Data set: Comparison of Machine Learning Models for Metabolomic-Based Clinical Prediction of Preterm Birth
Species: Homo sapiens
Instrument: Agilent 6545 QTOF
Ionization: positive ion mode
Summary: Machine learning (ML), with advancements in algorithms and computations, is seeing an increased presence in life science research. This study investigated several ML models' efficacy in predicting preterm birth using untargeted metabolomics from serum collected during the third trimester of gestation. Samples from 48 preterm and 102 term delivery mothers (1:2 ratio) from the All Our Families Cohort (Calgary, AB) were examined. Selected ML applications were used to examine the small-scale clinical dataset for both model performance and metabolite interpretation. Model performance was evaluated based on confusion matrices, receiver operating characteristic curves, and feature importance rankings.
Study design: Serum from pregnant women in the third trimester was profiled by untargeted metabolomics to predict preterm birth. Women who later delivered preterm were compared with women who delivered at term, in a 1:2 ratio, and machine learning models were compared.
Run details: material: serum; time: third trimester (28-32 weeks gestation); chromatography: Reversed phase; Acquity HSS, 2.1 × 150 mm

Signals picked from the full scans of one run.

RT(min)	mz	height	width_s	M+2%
4.26	697.797	1.1e3	3	-
4.26	671.379	1.0e3	14	-
4.26	504.777	8.5e2	10	-
4.26	889.512	7.1e2	10	-
4.26	422.204	5.9e2	4	-
4.26	797.439	5.9e2	7	-
4.27	229.104	2.4e3	8	-
4.27	348.149	2.2e3	3	-
4.27	765.416	1.9e3	11	-
4.27	207.062	1.5e3	6	-
4.27	434.518	1.3e3	4	-
4.27	643.290	1.2e3	3	-
4.27	694.789	1.1e3	3	-
4.27	986.565	9.2e2	5	-
4.27	326.140	8.3e2	4	-
4.27	253.140	8.0e2	4	-
4.27	752.432	6.7e2	10	-
4.27	768.847	1.3e3	4	-
4.27	364.221	1.1e3	14	-
4.27	162.128	7.8e2	4	-
4.27	175.073	6.0e2	6	-
4.28	421.869	8.1e2	3	-
4.28	418.229	7.7e2	17	-
4.29	245.135	3.0e3	3	-
4.29	179.154	9.0e2	3	-
4.29	555.312	7.4e2	20	-
4.29	208.094	1.7e3	3	-
4.29	169.085	1.1e3	8	-
4.29	269.098	8.1e2	5	-
4.29	152.070	7.2e2	4	-
4.29	287.139	6.6e2	3	-
4.29	654.368	6.6e2	8	-
4.30	227.089	3.7e3	3	-
4.30	273.129	7.2e2	4	-
4.30	372.219	6.8e2	7	-
4.30	177.052	1.3e3	5	-
4.30	215.022	8.4e2	7	-
4.30	441.738	8.0e2	10	-
4.30	450.742	7.5e2	12	-
4.30	194.115	7.4e2	3	-
4.31	191.067	3.1e3	4	-
4.31	923.526	1.2e3	12	-
4.31	574.357	6.1e2	6	-
4.31	363.197	4.4e3	3	-
4.31	737.419	2.8e3	14	-
4.31	234.109	2.5e3	3	-
4.31	267.119	2.1e3	8	-
4.31	552.313	1.8e3	5	-
4.32	456.249	1.2e3	5	-
4.32	254.174	1.1e3	3	-
4.32	210.043	7.7e2	6	-
4.32	432.278	6.6e2	3	-
4.32	313.151	6.2e2	3	-
4.32	825.469	6.1e2	15	-
4.32	211.094	2.9e3	6	-
4.32	271.114	1.2e3	5	-
4.32	202.180	8.4e2	3	-
4.33	781.444	2.6e3	12	11
4.34	209.078	3.1e3	10	-
4.34	514.520	6.1e2	3	-
4.34	196.049	5.9e2	3	-
4.34	251.124	4.1e3	4	-
4.34	174.068	1.5e3	3	-
4.34	496.549	1.3e3	3	-
4.34	560.311	1.0e3	12	-
4.34	386.203	1.0e3	4	-
4.34	380.648	9.3e2	3	-
4.34	774.283	6.7e2	3	-
4.35	752.302	2.8e3	3	-
4.35	755.311	2.4e3	3	-
4.35	214.105	1.0e3	3	-
4.35	507.194	9.8e2	4	-
4.35	779.432	8.1e2	18	-
4.35	386.142	6.1e2	3	-
4.35	376.906	4.0e3	4	-
4.35	876.484	1.4e3	11	-
4.35	766.301	8.3e2	4	-
4.35	834.470	8.1e2	11	-
4.36	197.078	3.3e3	4	-
4.36	400.219	1.5e3	14	-
4.36	746.418	1.2e3	10	-
4.36	763.293	1.1e3	4	-
4.36	497.214	6.9e2	4	-
4.36	862.495	2.0e3	12	-
4.36	816.460	1.2e3	13	-
4.36	620.340	9.3e2	14	-
4.36	583.310	7.8e2	6	-
4.36	420.257	7.6e2	11	-
4.36	136.075	7.4e2	6	-
4.36	430.746	6.5e2	11	-
4.36	247.141	6.1e2	4	-
4.37	989.565	2.7e3	14	17
4.37	763.434	4.5e3	17	-
4.37	196.094	1.3e3	4	-
4.37	217.097	9.0e2	3	-
4.38	419.755	1.3e3	11	-
4.38	427.753	6.4e2	12	-
4.38	817.462	6.4e2	15	-
4.38	91.504	6.3e2	47	-
4.38	166.122	1.3e3	3	-
